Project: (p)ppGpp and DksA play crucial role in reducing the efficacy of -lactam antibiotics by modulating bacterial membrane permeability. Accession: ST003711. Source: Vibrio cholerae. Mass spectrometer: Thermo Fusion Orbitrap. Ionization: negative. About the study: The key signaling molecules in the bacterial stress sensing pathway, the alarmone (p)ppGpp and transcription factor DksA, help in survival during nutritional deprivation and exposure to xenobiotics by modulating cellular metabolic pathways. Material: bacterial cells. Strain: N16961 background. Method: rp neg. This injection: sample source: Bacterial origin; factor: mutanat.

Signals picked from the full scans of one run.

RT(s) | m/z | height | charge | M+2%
633 | 295.228 | 1.7e4 | - | -
633 | 508.221 | 1.6e4 | - | -
633 | 453.272 | 1.4e4 | - | -
633 | 654.226 | 8.7e3 | - | -
633 | 289.008 | 7.9e3 | - | -
633 | 437.003 | 7.5e3 | - | -
633 | 493.010 | 6.7e3 | - | -
633 | 329.004 | 6.5e3 | - | -
633 | 186.999 | 6.3e3 | - | -
633 | 137.035 | 5.9e3 | - | -
633 | 449.005 | 5.3e3 | - | -
633 | 274.996 | 5.2e3 | - | -
634 | 759.519 | 3.8e4 | 1 | -
634 | 852.499 | 2.3e4 | 1 | -
634 | 787.475 | 2.2e4 | - | -
634 | 619.434 | 1.8e4 | - | -
634 | 774.483 | 1.0e4 | - | -
634 | 779.520 | 9.6e3 | - | -
634 | 750.527 | 7.7e3 | - | -
634 | 162.839 | 7.6e3 | - | -
634 | 801.502 | 7.5e3 | - | -
634 | 415.001 | 7.4e3 | - | -
634 | 447.008 | 6.4e3 | - | -
634 | 188.998 | 6.4e3 | - | -
634 | 481.012 | 6.0e3 | - | -
634 | 581.527 | 5.9e3 | - | -
634 | 512.998 | 5.8e3 | - | -
634 | 736.486 | 5.5e3 | - | -
634 | 231.006 | 5.0e3 | - | -
634 | 72.993 | 4.7e3 | - | -
636 | 785.459 | 1.6e4 | - | -
636 | 255.233 | 1.1e4 | - | -
636 | 690.444 | 7.1e3 | - | -
636 | 90.995 | 6.9e3 | - | -
636 | 547.021 | 6.6e3 | - | -
636 | 194.924 | 6.1e3 | - | -
636 | 269.002 | 6.0e3 | - | -
636 | 103.003 | 5.5e3 | - | -
638 | 598.517 | 1.7e4 | - | -
638 | 91.014 | 7.4e3 | - | -
638 | 571.497 | 6.7e3 | - | -
638 | 629.024 | 6.4e3 | - | -
638 | 317.003 | 6.1e3 | - | -
638 | 662.271 | 6.0e3 | - | -
640 | 396.146 | 2.2e4 | - | -
640 | 311.106 | 1.7e4 | - | -
640 | 470.198 | 9.9e3 | - | -
640 | 160.842 | 7.7e3 | - | -
641 | 311.239 | 3.0e4 | - | -
641 | 311.232 | 2.3e4 | - | -
641 | 623.345 | 8.9e3 | - | -
641 | 371.124 | 7.5e3 | - | -
641 | 389.210 | 7.4e3 | - | -
641 | 88.004 | 7.3e3 | - | -
643 | 309.713 | 3.6e4 | - | -
643 | 312.635 | 3.6e4 | - | -
643 | 183.012 | 2.2e4 | - | -
643 | 369.127 | 1.8e4 | - | -
643 | 645.327 | 1.6e4 | - | -
643 | 77.917 | 1.2e4 | - | -
643 | 515.131 | 9.3e3 | - | -
643 | 425.149 | 7.9e3 | - | -
643 | 431.558 | 6.1e3 | - | -
645 | 395.275 | 2.8e4 | - | -
645 | 421.188 | 2.4e4 | - | -
645 | 311.220 | 2.2e4 | - | -
645 | 467.315 | 2.0e4 | - | -
645 | 441.127 | 1.2e4 | - | -
645 | 494.334 | 9.7e3 | - | -
645 | 237.036 | 5.8e3 | - | -
647 | 311.227 | 2.0e4 | - | -
647 | 321.210 | 8.4e3 | - | -
649 | 998.654 | 2.3e4 | 1 | -
650 | 822.452 | 3.1e4 | 1 | -
650 | 674.477 | 2.7e4 | 1 | -
650 | 299.259 | 2.6e4 | - | -
650 | 663.481 | 1.4e4 | - | -
650 | 648.461 | 8.9e3 | - | -
650 | 127.015 | 8.6e3 | - | -
650 | 356.999 | 8.0e3 | - | -
650 | 669.017 | 7.7e3 | - | -
650 | 655.001 | 6.7e3 | - | -
650 | 533.042 | 5.7e3 | - | -
650 | 527.014 | 5.1e3 | - | -
652 | 549.245 | 1.7e4 | - | -
652 | 408.224 | 1.1e4 | - | -
652 | 744.436 | 8.9e3 | 1 | -
652 | 633.035 | 7.3e3 | - | -
652 | 429.016 | 7.0e3 | - | -
652 | 420.250 | 6.1e3 | - | -
652 | 269.006 | 6.0e3 | - | -
652 | 613.029 | 4.7e3 | - | -
652 | 525.017 | 4.5e3 | - | -
654 | 810.527 | 2.4e4 | 1 | -
654 | 749.472 | 1.7e4 | - | -
654 | 689.440 | 1.6e4 | - | -
654 | 218.988 | 1.1e4 | - | -
654 | 287.013 | 8.5e3 | - | -
654 | 267.006 | 8.1e3 | - | -
654 | 572.998 | 7.7e3 | - | -
654 | 463.002 | 7.4e3 | - | -
654 | 221.004 | 7.3e3 | - | -
654 | 771.455 | 7.1e3 | - | -
654 | 647.015 | 6.0e3 | - | -
654 | 508.985 | 5.6e3 | - | -
654 | 431.032 | 5.3e3 | - | -
654 | 493.011 | 5.2e3 | - | -
654 | 786.403 | 4.8e3 | - | -
654 | 529.011 | 4.5e3 | - | -
656 | 464.278 | 3.1e4 | - | -
656 | 333.018 | 9.8e3 | - | -
656 | 517.011 | 8.9e3 | - | -
656 | 389.005 | 7.5e3 | - | -
656 | 348.993 | 7.2e3 | - | -
656 | 428.998 | 6.0e3 | - | -
656 | 495.028 | 5.7e3 | - | -
657 | 606.414 | 2.9e4 | - | -
657 | 127.001 | 9.4e3 | - | -
657 | 334.993 | 8.4e3 | - | -
657 | 232.932 | 8.2e3 | - | -
657 | 415.001 | 7.3e3 | - | -
657 | 361.010 | 7.2e3 | - | -
657 | 255.006 | 6.9e3 | - | -
659 | 796.436 | 9.0e3 | - | -
661 | 321.221 | 2.9e4 | - | -
661 | 986.654 | 1.9e4 | - | -
661 | 723.457 | 8.1e3 | - | -
661 | 329.004 | 6.6e3 | - | -
663 | 573.332 | 2.3e4 | - | -
663 | 325.123 | 1.0e4 | - | -
663 | 325.246 | 8.9e3 | - | -
663 | 369.301 | 8.9e3 | - | -
663 | 173.082 | 8.3e3 | - | -
663 | 92.008 | 7.2e3 | - | -
663 | 745.549 | 6.8e3 | - | -
663 | 561.017 | 5.2e3 | - | -
664 | 326.746 | 1.9e4 | - | -
664 | 323.634 | 1.9e4 | - | -
664 | 617.358 | 1.5e4 | - | -
664 | 800.455 | 8.0e3 | - | -
666 | 683.493 | 3.6e4 | 1 | -
666 | 457.227 | 2.3e4 | - | -
666 | 155.010 | 1.4e4 | - | -
666 | 338.188 | 8.3e3 | - | -
666 | 505.345 | 6.5e3 | - | -
666 | 445.011 | 5.4e3 | - | -
666 | 410.236 | 5.3e3 | - | -
668 | 665.440 | 3.3e4 | 1 | -
668 | 325.114 | 2.6e4 | - | -
668 | 325.258 | 2.4e4 | - | -
668 | 505.333 | 1.0e4 | - | -
668 | 90.995 | 7.8e3 | - | -
670 | 461.159 | 1.8e4 | - | -
670 | 796.511 | 1.3e4 | - | -
670 | 761.459 | 1.0e4 | - | -
670 | 643.435 | 9.2e3 | - | -
670 | 383.143 | 8.3e3 | - | -
670 | 246.981 | 8.3e3 | - | -
670 | 455.142 | 7.3e3 | - | -
670 | 731.487 | 6.4e3 | - | -
670 | 347.013 | 6.3e3 | - | -
670 | 343.000 | 6.3e3 | - | -
670 | 629.024 | 6.2e3 | - | -
670 | 157.050 | 5.7e3 | - | -
670 | 404.997 | 5.7e3 | - | -
670 | 224.999 | 5.4e3 | - | -
671 | 369.220 | 2.1e4 | - | -
671 | 730.529 | 1.7e4 | - | -
671 | 659.466 | 1.3e4 | - | -
671 | 826.484 | 1.1e4 | - | -
671 | 325.109 | 8.8e3 | - | -
671 | 753.504 | 8.3e3 | - | -
671 | 432.992 | 6.6e3 | - | -
671 | 481.029 | 6.6e3 | - | -
671 | 171.066 | 6.2e3 | - | -
673 | 449.023 | 9.6e3 | - | -
673 | 137.035 | 6.4e3 | - | -
673 | 471.008 | 5.4e3 | - | -
675 | 349.242 | 2.3e4 | - | -
675 | 435.211 | 1.6e4 | - | -
675 | 233.004 | 8.3e3 | - | -
675 | 581.006 | 7.7e3 | - | -
675 | 497.024 | 6.6e3 | - | -
675 | 663.425 | 5.2e3 | - | -
677 | 702.433 | 2.0e4 | - | -
677 | 187.942 | 1.9e4 | - | -
677 | 305.023 | 1.8e4 | - | -
677 | 247.001 | 1.1e4 | - | -
677 | 585.329 | 1.1e4 | - | -
677 | 200.998 | 1.1e4 | - | -
677 | 262.992 | 1.1e4 | - | -
677 | 565.012 | 9.5e3 | - | -
677 | 499.020 | 9.3e3 | - | -
677 | 170.987 | 9.1e3 | - | -
677 | 465.018 | 8.9e3 | - | -
677 | 468.993 | 7.4e3 | - | -
677 | 547.021 | 7.1e3 | - | -
677 | 415.021 | 6.8e3 | - | -
677 | 559.002 | 6.4e3 | - | -
677 | 631.003 | 5.7e3 | - | -
677 | 148.919 | 5.2e3 | - | -
678 | 676.457 | 2.0e4 | 1 | -
678 | 783.499 | 1.7e4 | - | -
678 | 300.992 | 1.3e4 | - | -
678 | 307.195 | 9.4e3 | - | -
678 | 315.007 | 9.1e3 | - | -
678 | 726.433 | 8.7e3 | - | -
678 | 365.004 | 8.7e3 | - | -
678 | 318.982 | 8.4e3 | - | -
678 | 253.011 | 8.2e3 | - | -
678 | 399.026 | 8.1e3 | - | -
678 | 397.011 | 7.8e3 | - | -
678 | 207.103 | 7.5e3 | - | -
678 | 529.011 | 6.9e3 | - | -
678 | 533.042 | 6.8e3 | - | -
678 | 413.005 | 6.6e3 | - | -
678 | 375.006 | 6.3e3 | - | -
678 | 465.305 | 6.3e3 | - | -
678 | 631.020 | 5.9e3 | - | -
678 | 513.036 | 5.7e3 | - | -
678 | 295.001 | 5.6e3 | - | -
678 | 307.003 | 5.3e3 | - | -
678 | 420.251 | 4.9e3 | - | -
680 | 423.007 | 2.2e4 | - | -
680 | 294.982 | 1.7e4 | - | -
680 | 228.991 | 1.3e4 | - | -
680 | 303.007 | 1.2e4 | - | -
680 | 289.008 | 1.0e4 | - | -
680 | 583.039 | 1.0e4 | - | -
680 | 579.027 | 9.3e3 | - | -
680 | 481.013 | 8.5e3 | - | -
680 | 433.012 | 8.3e3 | - | -
680 | 548.999 | 8.3e3 | - | -
680 | 287.033 | 8.2e3 | - | -
680 | 152.997 | 8.0e3 | - | -
680 | 437.003 | 8.0e3 | - | -
680 | 685.482 | 7.9e3 | - | -
680 | 563.032 | 7.8e3 | - | -
680 | 651.027 | 7.7e3 | - | -
680 | 502.995 | 6.9e3 | - | -
680 | 324.991 | 6.9e3 | - | -
680 | 287.012 | 6.7e3 | - | -
680 | 361.010 | 6.5e3 | - | -
680 | 527.034 | 6.2e3 | - | -
680 | 547.001 | 6.0e3 | - | -
680 | 557.024 | 6.0e3 | - | -
680 | 470.989 | 5.9e3 | - | -
680 | 469.010 | 5.5e3 | - | -
680 | 615.045 | 5.4e3 | - | -
680 | 589.031 | 5.3e3 | - | -
680 | 593.005 | 5.2e3 | - | -
680 | 521.005 | 5.2e3 | - | -
682 | 674.477 | 1.7e4 | - | -
682 | 191.014 | 1.3e4 | - | -
682 | 555.007 | 1.3e4 | - | -
682 | 338.989 | 1.1e4 | - | -
682 | 91.014 | 1.1e4 | - | -
682 | 236.999 | 9.6e3 | - | -
682 | 389.005 | 9.6e3 | - | -
682 | 669.017 | 8.9e3 | - | -
682 | 92.008 | 8.8e3 | - | -
682 | 447.008 | 8.3e3 | - | -
682 | 269.006 | 7.8e3 | - | -
682 | 531.026 | 7.5e3 | - | -
682 | 595.022 | 7.5e3 | - | -
682 | 633.036 | 7.2e3 | - | -
682 | 449.006 | 7.2e3 | - | -
682 | 461.005 | 7.1e3 | - | -
682 | 615.008 | 7.0e3 | - | -
682 | 421.011 | 6.3e3 | - | -
682 | 401.042 | 5.6e3 | - | -
684 | 339.254 | 2.9e4 | - | -
684 | 264.992 | 1.7e4 | - | -
684 | 417.017 | 1.0e4 | - | -
684 | 118.992 | 9.8e3 | - | -
684 | 369.036 | 9.1e3 | - | -
684 | 340.984 | 8.9e3 | - | -
684 | 531.009 | 8.2e3 | - | -
684 | 374.989 | 8.1e3 | - | -
684 | 575.015 | 8.0e3 | - | -
684 | 314.988 | 7.6e3 | - | -
684 | 540.992 | 7.5e3 | - | -
684 | 269.002 | 7.2e3 | - | -
684 | 503.015 | 7.1e3 | - | -
684 | 617.005 | 7.1e3 | - | -
684 | 269.212 | 6.9e3 | - | -
684 | 205.029 | 6.7e3 | - | -
684 | 508.986 | 5.9e3 | - | -
684 | 260.997 | 5.8e3 | - | -
684 | 430.996 | 5.7e3 | - | -
684 | 482.989 | 5.7e3 | - | -
684 | 454.995 | 5.4e3 | - | -
686 | 704.488 | 1.5e4 | 1 | -
686 | 376.985 | 1.5e4 | - | -
686 | 254.990 | 1.3e4 | - | -
686 | 581.023 | 9.2e3 | - | -
686 | 227.011 | 8.5e3 | - | -
686 | 511.002 | 7.3e3 | - | -
686 | 416.999 | 6.9e3 | - | -
686 | 174.999 | 6.8e3 | - | -
686 | 317.007 | 6.2e3 | - | -
686 | 495.028 | 5.5e3 | - | -
687 | 353.216 | 2.5e4 | - | -
687 | 551.261 | 1.9e4 | - | -
687 | 513.018 | 8.6e3 | - | -
687 | 426.983 | 7.8e3 | - | -
687 | 207.005 | 7.7e3 | - | -
687 | 561.017 | 7.4e3 | - | -
687 | 613.012 | 6.3e3 | - | -
689 | 367.020 | 1.0e4 | - | -
689 | 224.996 | 1.0e4 | - | -
689 | 316.987 | 5.7e3 | - | -
691 | 407.188 | 3.6e4 | 1 | -
691 | 489.253 | 3.2e4 | - | -
691 | 506.243 | 1.1e4 | - | -
691 | 286.996 | 1.1e4 | - | -
691 | 165.019 | 7.2e3 | - | -
691 | 399.009 | 7.1e3 | - | -
691 | 88.004 | 6.1e3 | - | -
691 | 255.006 | 5.9e3 | - | -
691 | 400.986 | 5.4e3 | - | -
693 | 479.224 | 1.8e4 | - | -
693 | 487.020 | 1.6e4 | - | -
693 | 279.007 | 1.0e4 | - | -
693 | 772.454 | 8.6e3 | - | -
693 | 415.001 | 7.8e3 | - | -
693 | 186.999 | 7.0e3 | - | -
693 | 518.990 | 6.8e3 | - | -
693 | 663.009 | 6.3e3 | - | -
693 | 516.994 | 5.7e3 | - | -
693 | 183.007 | 5.6e3 | - | -
693 | 514.996 | 5.2e3 | - | -
694 | 730.503 | 3.5e4 | 1 | -
694 | 435.252 | 3.1e4 | - | -
694 | 728.449 | 2.9e4 | 1 | -
694 | 788.418 | 1.9e4 | 1 | -
694 | 303.200 | 1.9e4 | - | -
694 | 351.009 | 1.2e4 | - | -
694 | 306.999 | 1.2e4 | - | -
694 | 304.987 | 1.0e4 | - | -
694 | 301.012 | 9.6e3 | - | -
694 | 382.995 | 8.8e3 | - | -
694 | 173.003 | 8.3e3 | - | -
694 | 230.986 | 8.1e3 | - | -
694 | 432.992 | 8.0e3 | - | -
694 | 211.000 | 8.0e3 | - | -
694 | 535.001 | 7.4e3 | - | -
694 | 290.988 | 7.4e3 | - | -
694 | 388.986 | 7.0e3 | - | -
694 | 343.000 | 6.8e3 | - | -
694 | 463.022 | 6.5e3 | - | -
694 | 436.986 | 6.1e3 | - | -
696 | 455.013 | 1.8e4 | - | -
696 | 387.026 | 1.4e4 | - | -
696 | 94.995 | 1.2e4 | - | -
696 | 335.014 | 1.1e4 | - | -
696 | 283.001 | 1.1e4 | - | -
696 | 572.998 | 8.3e3 | - | -
696 | 319.039 | 7.9e3 | - | -
696 | 331.002 | 7.8e3 | - | -
696 | 579.008 | 7.0e3 | - | -
696 | 483.045 | 6.8e3 | - | -
696 | 466.996 | 6.7e3 | - | -
696 | 761.498 | 5.6e3 | - | -
696 | 479.014 | 5.3e3 | - | -
698 | 134.894 | 2.9e4 | - | -
698 | 253.217 | 2.8e4 | - | -
698 | 802.473 | 2.0e4 | 1 | -
698 | 367.231 | 1.9e4 | - | -
698 | 98.939 | 1.9e4 | - | -
698 | 128.950 | 1.8e4 | - | -
698 | 223.020 | 1.7e4 | - | -
698 | 382.145 | 1.5e4 | - | -
698 | 162.999 | 1.4e4 | - | -
698 | 133.923 | 1.3e4 | - | -
698 | 369.000 | 1.3e4 | - | -
698 | 268.986 | 1.2e4 | - | -
698 | 271.001 | 1.1e4 | - | -
698 | 136.892 | 1.1e4 | - | -
698 | 383.015 | 1.1e4 | - | -
698 | 401.006 | 1.1e4 | - | -
698 | 419.032 | 1.0e4 | - | -
698 | 420.992 | 8.7e3 | - | -
698 | 344.979 | 8.0e3 | - | -
698 | 128.997 | 7.6e3 | - | -
698 | 583.002 | 7.3e3 | - | -
698 | 533.005 | 7.3e3 | - | -
698 | 563.015 | 7.3e3 | - | -
698 | 704.514 | 7.0e3 | - | -
698 | 349.013 | 6.9e3 | - | -
698 | 380.999 | 6.6e3 | - | -
698 | 168.992 | 6.5e3 | - | -
698 | 431.015 | 6.5e3 | - | -
698 | 103.003 | 6.4e3 | - | -
698 | 543.008 | 6.2e3 | - | -
698 | 613.030 | 5.2e3 | - | -
700 | 372.117 | 2.2e4 | - | -
700 | 117.919 | 2.1e4 | - | -
700 | 250.995 | 1.8e4 | - | -
700 | 212.996 | 1.4e4 | - | -
